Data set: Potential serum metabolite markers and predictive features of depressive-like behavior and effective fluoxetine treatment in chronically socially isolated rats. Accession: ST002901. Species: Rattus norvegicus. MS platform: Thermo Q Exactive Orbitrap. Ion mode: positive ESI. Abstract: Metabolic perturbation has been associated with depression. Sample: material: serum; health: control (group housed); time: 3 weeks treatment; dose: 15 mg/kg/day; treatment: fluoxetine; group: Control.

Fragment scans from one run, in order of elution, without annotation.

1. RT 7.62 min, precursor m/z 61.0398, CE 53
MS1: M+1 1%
61.0401	1000

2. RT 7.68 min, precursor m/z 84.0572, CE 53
52.0517	111
53.0025	109
56.0500	1000
74.0968	125

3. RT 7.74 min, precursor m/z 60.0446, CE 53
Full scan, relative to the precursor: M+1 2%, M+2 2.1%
60.0449	1000
60.0560	125
60.0812	97

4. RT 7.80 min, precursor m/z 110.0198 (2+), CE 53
51.1315	560
53.0105	636
58.7336	549
88.5004	718
91.9518	660
113.9641	1000
124.5311	702
158.7229	770
160.5510	754
218.0894	705

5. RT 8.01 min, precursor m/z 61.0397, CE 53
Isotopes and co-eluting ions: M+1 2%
61.0401	1000
61.0845	5

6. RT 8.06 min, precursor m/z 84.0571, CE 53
56.0498	1000
63.9784	138
70.9747	144
74.0967	208

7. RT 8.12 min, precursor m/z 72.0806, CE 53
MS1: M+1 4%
55.0547	13
72.0810	1000

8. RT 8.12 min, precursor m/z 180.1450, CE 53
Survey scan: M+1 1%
56.9427	130
58.0283	25
59.0679	41
60.0578	91
72.9374	131
73.0609	30
74.0869	257
77.0784	46
90.9477	29
92.1105	1000
103.0852	32
113.9641	96
121.0960	40
131.9748	75
133.1371	282
139.1191	60
154.9907	21
180.1461	595

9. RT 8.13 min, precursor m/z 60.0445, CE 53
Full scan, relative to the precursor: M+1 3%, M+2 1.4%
60.0448	1000
60.0560	138
60.0812	129

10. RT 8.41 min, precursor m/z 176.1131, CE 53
57.0524	58
85.0746	77
98.0779	115
100.0936	63
101.0695	168
111.0814	638
114.0727	21
129.1050	1000
176.1139	27

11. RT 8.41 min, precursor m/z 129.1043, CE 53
55.0368	32
57.0524	104
83.0588	35
98.0780	220
100.0936	86
101.0696	347
110.0737	24
111.0653	117
111.0814	714
127.0893	21
129.1050	1000

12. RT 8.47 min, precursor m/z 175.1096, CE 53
56.0491	35
57.0524	47
84.0711	69
85.0746	46
91.9486	37
97.0747	122
98.0778	36
99.0905	53
100.0662	158
100.0937	30
101.0696	87
110.0780	761
111.0650	31
111.0814	172
128.1015	1000
129.1050	204
139.0767	25
175.1109	34

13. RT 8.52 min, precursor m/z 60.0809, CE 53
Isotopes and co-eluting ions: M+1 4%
60.0449	837
60.0812	1000

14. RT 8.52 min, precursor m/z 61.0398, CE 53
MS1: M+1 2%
61.0401	1000
61.0845	64

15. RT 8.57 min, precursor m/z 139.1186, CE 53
92.1105	1000
139.1192	29

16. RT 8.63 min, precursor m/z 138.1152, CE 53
75.0758	104
91.1072	759
91.9482	27
92.1105	1000

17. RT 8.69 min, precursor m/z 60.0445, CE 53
60.0448	1000
60.0812	286

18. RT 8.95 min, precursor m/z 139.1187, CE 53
60.0570	36
61.0648	77
62.0728	28
74.0868	224
92.1105	1000

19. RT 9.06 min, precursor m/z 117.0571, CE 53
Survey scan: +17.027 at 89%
71.0689	234
72.0809	224
90.0466	285
91.0545	176
91.9506	497
115.0534	184
117.0576	1000

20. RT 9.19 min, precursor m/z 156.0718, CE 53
60.0570	875
63.0177	1000
77.0276	62
78.0674	26
91.0400	60
91.9497	33
107.0656	89
109.0636	242
138.0490	209
156.0728	34

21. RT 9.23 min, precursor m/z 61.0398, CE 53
53.0158	8
61.0401	1000

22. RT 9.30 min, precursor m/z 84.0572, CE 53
56.0501	1000
71.0605	197

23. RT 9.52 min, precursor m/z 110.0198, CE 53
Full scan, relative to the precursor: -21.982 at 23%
53.1793	733
53.3268	726
55.3606	787
79.4621	925
92.9366	1000
105.8317	944

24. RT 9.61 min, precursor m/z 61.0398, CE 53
54.0101	12
59.4044	10
61.0401	1000

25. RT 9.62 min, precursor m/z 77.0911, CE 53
57.0525	35
59.0681	1000
60.0570	75
61.0648	383
77.0915	535

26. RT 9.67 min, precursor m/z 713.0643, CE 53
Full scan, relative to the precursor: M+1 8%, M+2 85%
143.1533	937
431.3793	1000
432.7710	853
529.7087	887

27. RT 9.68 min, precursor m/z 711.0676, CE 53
52.3739	233
67.5863	188
72.3009	283
88.4226	206
91.9507	1000
93.3599	232
98.6670	205
112.5730	245
246.3197	261
299.3003	252
381.6100	261

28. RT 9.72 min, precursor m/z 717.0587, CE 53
88.1047	278
91.9508	1000
129.1445	268
424.3207	304
573.0520	421
632.7170	322

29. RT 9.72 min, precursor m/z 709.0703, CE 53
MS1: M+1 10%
87.0813	707
91.9491	1000
113.0569	566
304.2774	581
532.6644	729
605.2913	688
622.9132	728

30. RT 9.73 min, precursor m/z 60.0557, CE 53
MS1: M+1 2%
60.0561	1000
60.0812	31

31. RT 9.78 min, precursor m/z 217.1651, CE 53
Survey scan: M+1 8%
58.0656	174
91.9521	530
158.1176	1000
196.0869	149

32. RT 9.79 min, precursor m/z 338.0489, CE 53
50.8859	448
58.7664	495
59.0154	597
61.2837	464
68.8456	493
75.8108	452
91.2316	494
91.3100	536
91.9492	1000
99.6513	506
138.6815	588
166.0391	542
175.3276	670

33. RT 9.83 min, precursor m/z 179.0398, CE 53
50.9931	176
53.0073	202
89.0385	204
125.0159	1000

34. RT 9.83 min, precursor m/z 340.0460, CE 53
51.9375	253
67.0471	315
91.9490	1000
145.0688	325

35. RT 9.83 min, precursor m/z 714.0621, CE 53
75.9185	219
91.9510	1000
399.8694	290
581.1653	308
592.1031	296

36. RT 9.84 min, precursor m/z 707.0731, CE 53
91.9497	1000
92.0424	651
233.9041	625
264.1070	664

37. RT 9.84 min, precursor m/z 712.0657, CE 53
116.1156	731
196.0715	795
520.9723	1000
543.7116	898
586.5403	911

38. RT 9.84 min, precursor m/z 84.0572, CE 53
56.0500	1000
74.0968	411

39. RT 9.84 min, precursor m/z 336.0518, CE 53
68.9331	766
73.9752	773
84.0158	813
228.1692	1000

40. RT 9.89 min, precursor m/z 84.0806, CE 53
56.0500	434
84.0811	1000
